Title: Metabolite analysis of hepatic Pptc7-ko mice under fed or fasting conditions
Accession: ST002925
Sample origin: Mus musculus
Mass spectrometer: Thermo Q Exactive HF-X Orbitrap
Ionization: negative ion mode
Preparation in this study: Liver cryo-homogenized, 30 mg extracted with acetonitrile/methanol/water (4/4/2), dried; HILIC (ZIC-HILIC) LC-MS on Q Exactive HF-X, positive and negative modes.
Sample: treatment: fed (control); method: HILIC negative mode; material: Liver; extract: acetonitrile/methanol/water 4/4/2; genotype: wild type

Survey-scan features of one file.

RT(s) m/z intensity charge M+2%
926 232.6942 6.3e5 - -
932 101.0234 1.6e6 - -
934 155.0355 6.9e5 - -
934 172.9992 5.8e5 - -
935 88.0393 1.3e6 - -
935 136.9349 5.8e5 - -
937 155.1274 6.8e5 - -
937 173.1063 5.4e5 - -
938 140.9852 1.1e6 - -
938 154.9649 7.3e5 - -
938 172.9151 6.1e5 - -
938 101.0234 1.5e6 - -
939 172.8106 8.6e5 - -
940 155.0373 7.1e5 - -
940 173.0002 5.9e5 - -
941 155.1248 1.2e6 - -
941 173.1032 1.0e6 - -
941 233.1526 5.4e5 - -
942 140.9852 1.2e6 - -
942 442.8663 5.3e5 1 -
944 154.8757 1.3e6 - -
944 172.8093 1.0e6 - -
944 140.9073 5.9e5 - -
944 232.6934 5.5e5 - -
946 76.9689 1.0e6 - -
948 156.9432 1.0e6 - -
948 414.8212 8.0e5 - -
948 140.9852 1.0e6 - -
949 101.0234 1.5e6 - -
952 114.9353 5.2e5 - -
953 140.9852 1.0e6 - -
958 287.9113 9.1e5 - -
958 172.9980 6.2e5 - -
959 288.9087 2.3e6 - -
959 209.9335 1.2e6 - -
959 88.0393 1.2e6 - -
960 154.9660 7.5e5 - -
960 172.9166 6.2e5 - -
960 136.9349 5.5e5 - -
961 154.8757 1.8e6 - -
961 172.8096 1.4e6 - -
961 155.1244 9.4e5 - -
961 140.9073 8.0e5 - -
961 232.6938 7.7e5 - -
961 173.1027 7.4e5 - -
961 155.1281 6.9e5 - -
961 173.1071 5.8e5 - -
963 136.9902 2.4e6 - -
963 84.9501 1.4e6 - -
963 76.9689 9.8e5 - -
967 95.9791 1.2e6 - -
967 294.8878 4.4e6 - -
967 315.9268 2.8e6 - -
967 295.9200 9.4e5 - -
968 550.7690 4.4e6 - -
968 412.8244 3.3e6 - -
968 432.8319 2.6e6 - -
968 364.8889 1.7e6 - -
968 552.7665 1.5e6 - -
968 155.1246 1.2e6 - -
968 173.1031 9.7e5 - -
968 689.7129 5.4e5 - -
968 233.1526 5.3e5 - -
968 353.8568 5.3e5 - -
968 141.1234 5.3e5 - -
969 448.8458 3.3e6 - -
969 393.9039 1.5e6 - -
969 471.8821 7.0e5 - -
969 295.8871 6.8e5 - -
969 274.8795 1.2e6 - -
969 172.9138 5.3e5 - -
973 154.9664 7.4e5 - -
975 136.9902 2.4e6 - -
975 214.9679 9.7e5 - -
976 133.0133 1.1e6 - -
977 449.8455 1.1e6 - -
981 140.9852 1.1e6 - -
983 136.9349 5.7e5 - -
984 155.0358 8.2e5 - -
985 140.9853 1.2e6 - -
985 154.9649 7.2e5 - -
985 172.9143 5.9e5 - -
986 76.9689 1.0e6 - -
988 120.0373 9.2e5 - -
989 155.1246 1.7e6 - -
989 154.8753 1.6e6 - -
989 173.1030 1.4e6 - -
989 172.8091 1.3e6 - -
989 141.1234 8.1e5 - -
989 233.1525 7.7e5 - -
989 232.6929 7.5e5 - -
989 140.9070 7.4e5 - -
990 469.8852 3.1e6 1 -
990 628.7463 2.5e6 - -
990 84.9501 1.4e6 - -
990 413.8241 1.1e6 - -
990 630.7441 1.0e6 - -
990 553.7654 5.8e5 - -
991 210.9310 4.2e6 - -
991 431.8347 3.5e6 - -
991 490.8019 2.1e6 1 -
993 155.0358 7.2e5 - -
995 155.1282 5.5e5 - -
998 172.9166 6.4e5 - -
999 101.0234 1.5e6 - -
1001 174.9606 2.1e6 - -
1003 95.9791 1.3e6 - -
1004 155.1247 9.4e5 - -
1005 313.8976 1.1e6 - -
1005 155.0371 7.5e5 - -
1005 172.9988 6.0e5 - -
1007 76.9689 9.5e5 - -
1008 120.0373 8.7e5 - -
1009 101.0234 1.4e6 - -
1009 91.0291 1.1e6 - -
1009 155.0350 7.5e5 - -
1012 96.9686 1.0e6 - -
1012 172.9986 6.4e5 - -
1013 234.9284 1.6e6 - -
1013 140.9852 1.1e6 - -
1015 76.9689 9.8e5 - -
1016 154.8755 1.2e6 - -
1016 172.8093 9.6e5 - -
1016 173.1029 8.2e5 - -
1016 140.9072 5.9e5 - -
1016 232.6933 5.3e5 - -
1018 84.9501 1.4e6 - -
1019 91.0291 1.1e6 - -
1019 76.9688 9.3e5 - -
1020 366.8856 8.3e5 - -
1020 196.9018 5.3e5 - -
1020 352.8571 1.9e6 - -
1020 370.9222 1.3e6 1 -
1021 551.7686 1.9e6 - -
1021 688.7129 1.0e6 - -
1021 91.0291 1.0e6 - -
1021 450.8429 8.6e5 - -
1021 610.7896 6.2e5 - -
1022 155.0363 7.9e5 - -
1024 140.9852 1.3e6 - -
1024 154.9663 8.1e5 - -
1026 76.9689 9.7e5 - -
1027 136.9349 5.7e5 - -
1029 236.9527 1.9e6 - -
1030 173.1028 7.8e5 - -
1033 76.9689 1.0e6 - -
1033 310.9560 2.3e6 - -
1033 155.0369 7.9e5 - -
1033 172.9997 6.1e5 - -
1034 293.9449 2.3e6 - -
1034 155.1282 6.6e5 - -
1034 173.1073 5.2e5 - -
1034 140.9852 9.8e5 - -
1037 156.0041 3.9e6 - -
1037 234.9828 6.8e5 - -
1038 131.0816 4.4e6 1 -
1039 233.9776 2.5e6 - -
1039 76.9689 9.9e5 - -
1039 227.1008 9.3e5 - -
1039 319.0631 5.9e5 - -
1039 241.0856 5.5e5 - -
1039 294.9420 1.5e6 - -
1039 91.0291 1.0e6 - -
1039 134.0463 5.6e5 - -
1047 140.9851 7.9e5 - -
1052 155.1245 1.1e6 - -
1053 172.9143 6.0e5 - -
1054 76.9689 9.5e5 - -
1055 154.9644 6.6e5 - -
1057 172.9979 6.5e5 - -
1058 136.9349 5.1e5 - -
1059 140.9852 1.2e6 - -
1061 235.9206 1.0e6 - -
1061 136.9348 5.2e5 - -
1064 316.9244 5.3e5 - -
1065 76.9689 1.0e6 - -
1065 433.8311 6.3e5 - -
1066 234.9754 2.0e6 - -
1067 392.9069 2.5e6 - -
1067 157.0050 2.2e6 - -
1067 511.8089 6.4e5 - -
1067 175.9534 6.3e5 - -
1070 84.9501 1.2e6 - -
1070 155.0355 8.0e5 - -
1070 492.7987 6.8e5 - -
1074 84.9501 1.2e6 - -
1075 91.0291 1.1e6 - -
1077 155.1280 5.6e5 - -
1078 84.9501 1.2e6 - -
1078 629.7458 1.2e6 - -
1078 136.9348 5.8e5 - -
1081 172.9138 5.4e5 - -
1081 140.9852 1.2e6 - -
1083 155.0367 7.7e5 - -
1084 115.0390 5.6e5 - -
1084 136.9902 2.5e6 - -
1084 76.9689 9.4e5 - -
1084 120.0373 9.2e5 - -
1085 154.8757 1.8e6 - -
1085 172.8095 1.4e6 - -
1085 95.9791 1.4e6 - -
1085 155.1244 1.1e6 - -
1085 140.9072 9.1e5 - -
1085 173.1027 8.4e5 - -
1085 232.6935 7.3e5 - -
1086 84.9501 1.3e6 - -
1087 172.9165 6.3e5 - -
1088 136.9902 2.3e6 - -
1090 76.9689 9.4e5 - -
1091 101.0234 1.6e6 - -
1091 88.0393 1.6e6 - -
1091 120.0373 7.5e5 - -
1095 101.0233 1.5e6 - -
1095 136.9348 5.4e5 - -
1096 91.0291 1.1e6 - -
1096 154.9668 7.7e5 - -
1098 154.8754 1.6e6 - -
1098 172.8093 1.2e6 - -
1098 155.1280 6.6e5 - -
1098 232.6933 6.3e5 - -
1102 120.0373 9.6e5 - -
1103 88.0393 1.3e6 - -
1103 112.9845 6.3e5 - -
1104 101.0233 1.4e6 - -
1104 155.0361 8.4e5 - -
1104 172.9990 6.4e5 - -
1105 140.9072 7.4e5 - -
1105 232.6934 6.0e5 - -
1105 173.1028 5.9e5 - -
1109 154.8755 1.5e6 - -
1109 172.8094 1.1e6 - -
1109 96.9765 7.5e5 - -
1109 155.1281 6.9e5 - -
1109 155.0377 6.2e5 - -
1109 76.9689 9.3e5 - -
1111 140.9852 1.1e6 - -
1111 154.9648 8.2e5 - -
1111 172.9144 5.7e5 - -
1112 84.9501 1.3e6 - -
1115 140.9853 1.1e6 - -
1116 91.0291 1.1e6 - -
1118 88.9870 1.1e6 - -
1121 76.9689 9.4e5 - -
1122 154.8757 1.4e6 - -
1122 155.1246 9.8e5 - -
1122 172.8096 9.8e5 - -
1122 140.9073 6.9e5 - -
1122 173.1025 5.6e5 - -
1123 140.9852 1.1e6 - -
1123 154.9668 7.1e5 - -
1124 155.1280 6.0e5 - -
1125 155.0372 7.2e5 - -
1125 120.0373 9.2e5 - -
1128 155.0362 7.7e5 - -
1129 91.0291 1.1e6 - -
1133 155.1245 8.3e5 - -
1133 154.9650 7.7e5 - -
1134 136.9348 5.3e5 - -
1135 95.9791 1.4e6 - -
1135 112.9845 6.3e5 - -
1135 140.9853 1.3e6 - -
1135 172.9977 6.0e5 - -
1137 120.0373 9.2e5 - -
1138 254.9607 3.4e6 - -
1138 76.9688 8.7e5 - -
1141 140.9852 1.2e6 - -
1141 172.9148 5.8e5 - -
1143 88.9870 1.1e6 - -
1147 99.0058 6.7e5 - -
1148 84.9501 1.4e6 - -
1149 91.0291 1.0e6 - -
1149 155.0361 7.0e5 - -
1149 76.9689 9.0e5 - -
1149 173.0000 5.4e5 - -
1150 134.0462 1.1e6 - -
1150 101.0234 1.5e6 - -
1152 136.9902 2.3e6 - -
1153 140.9853 1.3e6 - -
1153 154.9660 7.5e5 - -
1153 172.9161 5.5e5 - -
1153 157.0859 5.5e5 - -
1154 95.9791 1.3e6 - -
1155 136.9902 2.2e6 - -
1156 91.0291 1.0e6 - -
1157 154.8759 1.5e6 - -
1157 172.8098 1.1e6 - -
1157 155.1277 8.0e5 - -
1157 140.9075 7.3e5 - -
1157 232.6942 5.7e5 - -
1157 173.1066 5.5e5 - -
1159 95.9791 1.2e6 - -
1162 120.0373 8.7e5 - -
1163 101.0233 1.4e6 - -
1163 76.9689 9.2e5 - -
1164 88.9870 1.2e6 - -
1164 172.9977 5.6e5 - -
1165 116.0244 1.1e6 - -
1169 155.0353 7.8e5 - -
1169 155.1280 6.3e5 - -
1169 232.6943 5.5e5 - -
1171 84.9501 1.3e6 - -
1172 172.9165 5.3e5 - -
1173 154.8759 1.8e6 - -
1173 172.8099 1.2e6 - -
1173 140.9075 9.2e5 - -
1173 155.1281 7.4e5 - -
1173 232.6940 5.9e5 - -
1173 172.9998 5.5e5 - -
1175 88.0393 1.3e6 - -
1175 120.0372 8.1e5 - -
1179 90.0267 5.6e5 - -
1179 88.0393 1.3e6 - -
1179 120.0373 9.3e5 - -
1180 134.0462 1.9e6 - -
1181 88.0393 1.5e6 - -
1182 154.8759 1.5e6 - -
1182 95.9791 1.4e6 - -
1182 155.1238 8.1e5 - -
1186 140.9075 9.5e5 - -
1186 232.6944 6.9e5 - -
1188 88.0393 1.3e6 - -
1188 155.1238 9.5e5 - -
1189 101.0233 1.7e6 - -
1189 140.9853 1.2e6 - -
1189 155.0374 7.1e5 - -
1196 155.0377 7.1e5 - -
1198 140.9853 1.3e6 - -
1198 76.9689 8.5e5 - -
1198 154.9653 8.0e5 - -
1198 201.0248 2.6e6 - -
1203 120.0372 8.3e5 - -
1204 136.9902 2.2e6 - -
1204 101.0233 1.5e6 1 -
1204 88.9870 1.3e6 - -
1207 120.0373 8.0e5 - -
1208 76.9689 8.2e5 - -
1208 129.0547 5.1e5 - -
1210 120.0372 8.0e5 - -
1210 154.9648 7.6e5 - -
1210 172.9147 5.1e5 - -
1212 120.0373 8.7e5 - -
1213 155.0356 7.7e5 - -
1214 172.8100 1.2e6 - -
1214 140.9076 8.9e5 - -
1214 154.8760 1.7e6 - -
1216 140.9852 1.2e6 - -
1216 154.9665 7.5e5 - -
1217 88.9869 1.2e6 - -
1217 76.9688 6.5e5 - -
1220 76.9689 8.1e5 - -
1220 75.0077 6.6e5 - -
1222 101.0233 1.4e6 - -
1224 120.0373 9.0e5 - -
1226 154.9641 6.1e5 - -
1227 88.9869 1.3e6 - -
1229 76.9688 8.1e5 - -
1230 143.0202 7.8e5 - -
1230 140.9853 1.2e6 - -
1233 130.9563 9.5e5 - -
1234 155.1238 1.3e6 - -
1234 173.1021 9.1e5 - -
1236 88.9870 1.3e6 - -
1237 154.8760 2.0e6 - -
1237 172.8100 1.3e6 - -
1237 140.9076 1.1e6 - -
1237 155.1280 7.5e5 - -
1237 232.6944 6.7e5 - -
1237 173.1069 5.3e5 - -
1238 88.9869 1.2e6 - -
1238 99.0053 9.3e5 - -
1240 120.0373 9.0e5 - -
1240 103.0390 1.0e6 - -
1242 76.9689 8.1e5 - -
1242 155.0371 8.0e5 - -
1242 141.1229 6.9e5 - -
1242 172.9998 5.1e5 - -
1243 134.0462 3.5e6 1 -
1243 112.9845 9.1e5 - -
1243 112.0506 7.6e5 - -
1243 166.0170 6.5e5 - -
1243 101.0233 1.7e6 - -
1243 88.0393 1.6e6 - -
1248 120.0373 7.8e5 - -
1249 124.0063 5.8e5 - -
1250 154.9658 8.0e5 - -
1250 115.0390 5.6e5 - -
1251 95.9791 1.2e6 - -
1251 155.1236 5.9e5 - -
1255 155.1238 8.9e5 - -
1255 84.9501 1.2e6 - -
1255 76.9689 7.9e5 - -
1256 155.0354 7.5e5 - -
1258 140.9852 1.3e6 - -
1262 120.0372 9.3e5 - -
1263 95.9791 1.3e6 - -
1263 76.9689 8.9e5 - -
1264 114.9352 8.0e5 - -
1265 172.8098 1.1e6 - -
1265 120.0373 9.3e5 - -
1265 232.6941 5.8e5 - -
